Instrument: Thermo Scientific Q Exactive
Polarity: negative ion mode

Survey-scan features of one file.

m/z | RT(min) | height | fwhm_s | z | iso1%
389.076 | 1.14 | 3.5e5 | 5 | - | -
417.048 | 1.14 | 3.4e5 | 5 | 1 | 24
461.348 | 1.14 | 3.2e5 | 5 | - | -
375.275 | 1.15 | 1.9e6 | 6 | 1 | 22
361.260 | 1.15 | 1.2e6 | 5 | 1 | 19
389.535 | 1.15 | 1.0e6 | 3 | 1 | 23
371.066 | 1.15 | 9.2e5 | 5 | 1 | 27
433.317 | 1.15 | 8.3e5 | 4 | 1 | 21
359.048 | 1.15 | 8.0e5 | 4 | 1 | 28
325.184 | 1.15 | 7.1e5 | 5 | 1 | 23
431.301 | 1.15 | 6.0e5 | 4 | 1 | 24
403.270 | 1.15 | 5.7e5 | 4 | 1 | 24
361.187 | 1.15 | 4.9e5 | 5 | - | -
476.192 | 1.15 | 4.7e5 | 5 | 1 | 25
225.008 | 1.15 | 3.8e5 | 8 | - | -
449.173 | 1.15 | 3.2e5 | 4 | - | -
221.154 | 1.15 | 3.1e5 | 5 | - | -
374.140 | 1.15 | 2.9e5 | 5 | - | -
473.218 | 1.16 | 1.1e7 | 5 | 1 | 27
389.042 | 1.16 | 1.0e6 | 3 | 1 | 23
463.327 | 1.16 | 5.9e5 | 4 | 1 | 24
265.148 | 1.16 | 4.4e5 | 4 | - | -
339.200 | 1.16 | 3.2e5 | 4 | - | -
239.059 | 1.17 | 3.9e7 | 6 | 1 | 6
223.028 | 1.17 | 1.2e7 | 6 | 1 | 5
240.059 | 1.17 | 5.8e6 | 5 | 1 | 6
297.047 | 1.17 | 2.3e6 | 5 | 1 | 6
373.045 | 1.17 | 2.0e6 | 5 | 1 | 18
224.028 | 1.17 | 1.7e6 | 6 | 1 | 4
299.081 | 1.17 | 9.9e5 | 5 | - | -
311.169 | 1.17 | 9.3e5 | 5 | 1 | 19
389.539 | 1.17 | 8.6e5 | 6 | - | -
393.269 | 1.17 | 5.1e5 | 6 | - | -
298.046 | 1.17 | 3.7e5 | 6 | - | -
297.153 | 1.17 | 3.0e5 | 5 | - | -
315.137 | 1.18 | 5.8e5 | 3 | - | -
315.058 | 1.18 | 5.5e5 | 4 | - | -
223.134 | 1.19 | 5.5e5 | 5 | - | -
454.051 | 1.19 | 3.3e5 | 4 | 1 | 26
98.949 | 1.20 | 1.1e6 | 4 | - | -
613.541 | 1.20 | 9.7e5 | 3 | 1 | 44
343.285 | 1.20 | 5.3e5 | 3 | 1 | 22
365.267 | 1.20 | 3.5e5 | 3 | - | -
283.264 | 1.21 | 3.3e7 | 3 | 1 | 19
281.248 | 1.21 | 1.8e6 | 3 | 1 | 16
299.026 | 1.21 | 1.7e6 | 6 | - | -
241.039 | 1.21 | 8.2e5 | 3 | - | -
585.509 | 1.21 | 5.9e5 | 2 | - | -
269.248 | 1.21 | 4.9e5 | 3 | - | -
100.946 | 1.21 | 3.5e5 | 5 | - | -
380.032 | 1.21 | 3.3e5 | 2 | - | -
255.233 | 1.22 | 3.4e7 | 2 | 1 | 17
225.062 | 1.22 | 1.9e6 | 3 | 1 | 7
315.254 | 1.22 | 6.1e5 | 2 | - | -
241.217 | 1.22 | 4.0e5 | 3 | - | -
239.129 | 1.22 | 3.3e5 | 10 | - | -
337.236 | 1.22 | 2.9e5 | 2 | - | -
293.176 | 1.23 | 9.8e5 | 9 | - | -
158.939 | 1.23 | 9.3e5 | 14 | - | -
297.243 | 1.23 | 8.3e5 | 2 | - | -
269.212 | 1.23 | 6.6e5 | 3 | - | -
227.202 | 1.23 | 5.9e5 | 3 | - | -
269.139 | 1.23 | 5.0e5 | 3 | - | -
271.228 | 1.23 | 3.4e5 | 3 | - | -
299.259 | 1.23 | 3.3e5 | 3 | - | -
253.144 | 1.23 | 3.1e5 | 9 | - | -
242.176 | 1.24 | 3.8e6 | 4 | 1 | 13
96.970 | 1.25 | 1.0e6 | 11 | - | -
174.992 | 1.25 | 8.0e5 | 13 | - | -
228.160 | 1.25 | 3.4e5 | 6 | 1 | 12
201.025 | 1.26 | 3.7e6 | 15 | - | -
83.025 | 1.26 | 3.3e6 | 13 | 1 | 3
132.868 | 1.26 | 6.5e5 | 7 | - | -
179.038 | 1.26 | 6.4e5 | 32 | - | -
134.865 | 1.26 | 3.8e5 | 8 | - | -
141.071 | 1.26 | 3.4e5 | 5 | - | -
203.023 | 1.27 | 5.3e5 | 14 | - | -
140.963 | 1.28 | 3.3e5 | 2 | - | -
217.003 | 1.29 | 5.7e6 | 18 | 1 | 6
123.902 | 1.29 | 1.2e6 | 6 | - | -
314.946 | 1.29 | 6.6e5 | 12 | 1 | 6
125.900 | 1.29 | 4.7e5 | 6 | - | -
299.006 | 1.29 | 3.7e5 | 21 | - | -
125.899 | 1.29 | 3.4e5 | 6 | - | -
234.976 | 1.30 | 7.0e5 | 22 | 1 | 7
202.026 | 1.30 | 4.9e5 | 12 | - | -
105.989 | 1.32 | 8.2e6 | 85 | - | -
99.926 | 1.32 | 5.4e5 | 20 | - | -
143.915 | 1.32 | 5.1e5 | 19 | - | -
143.991 | 1.47 | 6.6e5 | 80 | - | -
120.038 | 1.49 | 1.2e6 | 92 | - | -
119.035 | 1.51 | 2.6e7 | 91 | 1 | 0
123.989 | 1.63 | 3.7e5 | 31 | - | -
88.015 | 1.66 | 2.9e5 | 27 | - | -
85.999 | 1.67 | 1.3e7 | 33 | - | -
115.921 | 1.67 | 4.7e5 | 23 | - | -
417.322 | 1.85 | 4.2e5 | 12 | - | -
225.926 | 1.85 | 3.6e5 | 11 | - | -
179.038 | 1.85 | 3.1e5 | 5 | - | -
210.950 | 1.86 | 1.1e6 | 9 | - | -
106.041 | 1.87 | 4.0e5 | 2 | - | -
205.160 | 1.87 | 3.6e5 | 9 | 1 | 21
211.946 | 1.88 | 1.3e6 | 9 | - | -
241.156 | 1.88 | 6.4e5 | 19 | 1 | 13
231.943 | 1.88 | 4.6e5 | 9 | - | -
150.002 | 1.88 | 3.8e5 | 17 | - | -
183.037 | 1.88 | 3.3e5 | 7 | - | -
209.949 | 1.89 | 8.9e6 | 9 | - | -
243.899 | 1.89 | 7.6e6 | 9 | - | -
146.966 | 1.89 | 6.3e6 | 71 | - | -
245.894 | 1.89 | 2.9e6 | 9 | - | -
244.897 | 1.89 | 1.0e6 | 6 | 1 | 14
181.134 | 1.89 | 8.6e5 | 20 | - | -
124.984 | 1.89 | 8.2e5 | 8 | - | -
299.201 | 1.89 | 5.8e5 | 3 | 1 | 23
235.181 | 1.89 | 5.5e5 | 7 | 1 | 13
211.134 | 1.89 | 4.9e5 | 12 | 1 | 12
241.899 | 1.89 | 4.4e5 | 5 | - | -
247.892 | 1.89 | 4.1e5 | 9 | - | -
311.168 | 1.89 | 3.9e5 | 10 | 1 | 17
250.145 | 1.89 | 3.1e5 | 19 | 1 | 15
239.129 | 1.89 | 2.9e5 | 11 | - | -
325.184 | 1.89 | 2.9e5 | 10 | 1 | 19
255.233 | 1.90 | 4.5e7 | 3 | 1 | 17
283.264 | 1.90 | 2.7e7 | 3 | 1 | 19
269.248 | 1.90 | 1.5e6 | 3 | 1 | 15
281.248 | 1.90 | 1.2e6 | 3 | 1 | 17
315.254 | 1.90 | 1.0e6 | 3 | 1 | 15
137.024 | 1.90 | 5.2e5 | 6 | 1 | 8
343.285 | 1.90 | 4.6e5 | 3 | 1 | 19
267.090 | 1.90 | 3.8e5 | 3 | - | -
337.236 | 1.90 | 3.1e5 | 3 | - | -
539.504 | 1.90 | 2.9e5 | 2 | - | -
293.176 | 1.91 | 4.3e6 | 4 | 1 | 16
199.170 | 1.91 | 2.2e6 | 3 | 1 | 12
430.390 | 1.91 | 2.0e6 | 2 | 1 | 25
227.202 | 1.91 | 1.9e6 | 3 | 1 | 12
269.212 | 1.91 | 1.2e6 | 3 | 1 | 15
241.217 | 1.91 | 1.2e6 | 3 | 1 | 14
297.243 | 1.91 | 1.1e6 | 3 | 1 | 18
402.359 | 1.91 | 1.0e6 | 2 | 1 | 22
265.075 | 1.91 | 8.6e5 | 2 | - | -
356.171 | 1.91 | 8.3e5 | 2 | - | -
171.139 | 1.91 | 7.5e5 | 4 | 1 | 10
213.186 | 1.91 | 4.8e5 | 3 | - | -
299.259 | 1.91 | 3.3e5 | 2 | - | -
185.154 | 1.91 | 3.1e5 | 3 | - | -
157.123 | 1.92 | 1.9e6 | 4 | 1 | 11
224.165 | 1.92 | 8.6e5 | 2 | - | -
95.025 | 1.92 | 8.4e5 | 3 | - | -
253.144 | 1.92 | 6.9e5 | 2 | - | -
271.228 | 1.92 | 5.4e5 | 3 | - | -
143.108 | 1.92 | 4.7e5 | 15 | 1 | 9
213.150 | 1.92 | 4.5e5 | 2 | - | -
227.165 | 1.92 | 4.4e5 | 3 | - | -
101.061 | 1.92 | 3.2e5 | 36 | - | -
163.076 | 1.92 | 3.2e5 | 3 | - | -
211.097 | 1.92 | 3.1e5 | 2 | - | -
99.006 | 1.96 | 3.2e5 | 30 | - | -
83.025 | 1.97 | 1.8e6 | 38 | 1 | 3
181.009 | 1.97 | 3.0e5 | 30 | - | -
242.176 | 1.98 | 9.7e5 | 7 | 1 | 12
201.025 | 1.98 | 6.8e5 | 45 | - | -
80.917 | 2.07 | 2.7e6 | 8 | - | -
78.919 | 2.07 | 2.3e6 | 8 | - | -
140.919 | 2.07 | 9.5e5 | 8 | - | -
142.917 | 2.07 | 9.5e5 | 8 | - | -
163.896 | 2.07 | 3.3e5 | 8 | - | -
165.894 | 2.07 | 3.1e5 | 8 | - | -
179.038 | 2.11 | 3.8e5 | 18 | - | -
123.989 | 2.18 | 4.6e5 | 32 | - | -
217.003 | 2.19 | 1.0e6 | 46 | - | -
179.038 | 2.27 | 4.0e5 | 25 | - | -
243.899 | 2.42 | 1.3e6 | 6 | - | -
187.861 | 2.43 | 4.9e5 | 4 | - | -
245.895 | 2.43 | 4.6e5 | 6 | - | -
189.858 | 2.43 | 2.9e5 | 5 | 1 | 17
119.947 | 2.44 | 8.4e5 | 9 | - | -
216.880 | 2.44 | 4.6e5 | 4 | - | -
121.944 | 2.44 | 3.2e5 | 9 | - | -
189.861 | 2.45 | 4.3e5 | 6 | - | -
195.811 | 2.47 | 6.3e6 | 6 | - | -
193.815 | 2.47 | 3.6e5 | 6 | - | -
197.808 | 2.48 | 7.6e6 | 6 | 1 | 2
209.949 | 2.49 | 4.1e7 | 5 | 1 | 13
210.946 | 2.49 | 4.1e5 | 5 | - | -
172.842 | 2.49 | 3.3e5 | 5 | - | -
96.970 | 2.50 | 5.7e6 | 9 | 1 | 1
134.895 | 2.50 | 5.3e6 | 6 | - | -
160.842 | 2.50 | 1.8e6 | 13 | 1 | 3
136.892 | 2.50 | 1.7e6 | 5 | - | -
153.868 | 2.50 | 1.2e6 | 6 | - | -
155.866 | 2.50 | 8.1e5 | 6 | - | -
201.802 | 2.50 | 7.1e5 | 6 | - | -
164.836 | 2.50 | 6.0e5 | 12 | - | -
174.839 | 2.50 | 3.1e5 | 5 | - | -
132.900 | 2.50 | 3.0e5 | 5 | - | -
182.930 | 2.51 | 1.0e7 | 6 | 1 | 13
135.895 | 2.51 | 6.3e5 | 6 | 1 | 6
186.924 | 2.51 | 4.9e5 | 6 | - | -
